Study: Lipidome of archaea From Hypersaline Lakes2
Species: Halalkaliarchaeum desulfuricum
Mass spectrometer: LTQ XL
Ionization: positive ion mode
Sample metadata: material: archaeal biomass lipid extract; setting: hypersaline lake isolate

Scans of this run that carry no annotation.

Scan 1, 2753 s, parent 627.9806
133.101   9
177.212   19
207.864   7
221.108   13
252.305   4
265.202   7
282.296   5
295.780   19
309.215   7
333.184   3
353.245   8
354.919   10
376.738   9
383.416   8
398.712   16
471.358   4
494.254   18
495.173   4
502.870   100
503.481   25
504.166   9
520.466   4
531.911   3
561.891   4
574.673   5
584.126   19
606.042   13
608.419   6

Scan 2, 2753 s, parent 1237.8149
307.315   30
309.252   41
339.402   54
353.161   51
441.310   23
443.515   47
485.680   21
529.368   50
560.387   25
617.460   91
618.591   23
645.976   21
661.354   48
662.697   25
705.558   41
749.818   23
793.608   31
837.605   22
841.433   25
881.675   28
969.786   42
987.930   26
1017.864   26
1043.883   32
1105.648   43
1149.789   100
1193.985   62
1194.979   31

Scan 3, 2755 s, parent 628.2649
177.178   20
199.232   10
221.142   19
221.897   7
243.224   13
251.933   26
265.182   13
295.825   15
309.266   7
317.385   6
353.304   6
355.060   29
376.796   21
377.716   6
383.367   11
398.862   20
405.926   5
420.923   6
449.755   5
494.489   22
495.175   8
502.917   100
584.163   21
585.024   9
594.556   6
605.898   10
606.512   6
607.199   6

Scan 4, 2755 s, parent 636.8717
133.157   3
177.183   3
207.786   2
221.248   4
251.869   6
265.324   3
295.710   7
309.326   2
355.124   3
376.716   4
383.382   3
399.019   5
420.834   3
442.882   3
464.848   2
494.328   5
502.880   20
503.574   21
506.516   2
575.031   2
584.261   7
605.996   3
606.708   3
619.530   2
620.146   3
627.513   4
628.217   100
629.143   13

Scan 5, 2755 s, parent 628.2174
133.179   12
177.147   16
221.141   19
243.081   5
252.289   5
265.298   12
309.283   9
333.311   5
339.270   6
353.258   7
354.920   14
376.766   14
383.407   6
397.342   7
398.083   5
398.911   12
458.863   5
462.399   5
480.962   5
494.259   12
494.900   8
502.860   100
506.504   7
583.936   10
584.668   9
605.952   18
606.600   8
608.420   7

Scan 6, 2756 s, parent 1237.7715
293.307   43
309.333   41
311.205   31
339.345   48
383.349   39
397.465   23
441.411   100
443.473   55
485.362   51
513.491   31
559.566   24
573.430   51
617.497   54
619.917   28
645.605   23
647.361   47
691.683   35
779.517   38
793.511   30
797.549   24
837.761   31
856.404   22
885.603   35
988.560   44
1043.587   26
1132.728   34
1149.779   34
1193.596   32

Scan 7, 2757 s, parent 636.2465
133.174   4
229.842   10
251.814   12
265.272   4
273.798   12
296.306   3
309.334   4
317.694   5
339.361   9
354.764   6
376.982   11
383.396   7
398.766   10
399.464   4
420.954   7
464.751   3
493.843   4
503.049   68
504.096   8
575.014   4
584.139   15
605.961   6
606.565   6
608.550   3
619.305   8
620.317   4
627.984   100
628.663   37

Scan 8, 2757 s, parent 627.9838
133.162   6
177.158   6
207.800   8
221.226   19
228.878   6
229.757   13
243.172   7
251.760   14
265.184   5
273.760   15
295.839   14
309.235   4
317.991   5
332.695   5
338.846   6
353.319   5
354.914   12
376.891   11
383.386   8
398.919   9
405.801   5
481.046   5
494.324   26
495.384   5
503.025   100
584.247   9
603.277   4
605.985   20

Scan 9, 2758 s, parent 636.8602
133.111   2
177.185   3
265.289   2
273.900   6
309.360   1
317.749   3
339.408   4
354.756   2
377.022   4
377.849   1
383.452   4
398.799   3
421.009   2
442.803   3
471.856   2
494.474   3
503.104   30
504.204   4
531.220   2
584.177   6
585.205   1
605.951   3
606.751   3
608.599   2
619.283   4
620.218   3
628.154   100
629.165   11

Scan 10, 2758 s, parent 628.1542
133.148   7
221.089   21
243.214   5
251.837   17
264.979   5
282.314   5
309.260   6
339.321   7
340.333   4
353.074   5
354.970   15
361.692   5
376.892   8
397.329   5
398.839   18
419.336   4
427.759   5
481.252   6
494.265   27
495.018   11
502.853   100
503.740   25
507.405   4
584.200   21
605.989   15
606.702   7
608.447   7
609.412   6

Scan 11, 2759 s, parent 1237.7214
309.304   38
339.301   30
353.199   54
397.411   56
469.554   23
485.348   54
529.296   100
573.332   42
603.113   26
617.449   71
647.337   34
661.506   54
691.675   59
705.499   60
749.428   41
753.647   31
824.487   23
837.697   35
881.584   61
885.465   41
911.034   31
987.682   26
988.564   31
999.603   46
1061.738   44
1087.956   25
1149.703   38
1193.642   51

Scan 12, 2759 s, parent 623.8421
133.147   4
177.213   5
221.274   4
229.778   6
251.758   6
265.211   4
273.879   10
295.763   5
313.316   4
319.953   5
339.878   3
341.772   6
357.309   5
363.929   7
386.019   9
407.851   6
494.705   3
503.126   39
504.052   6
561.922   4
571.230   8
593.241   8
603.391   7
605.369   5
606.305   7
607.292   4
614.972   100
615.698   55
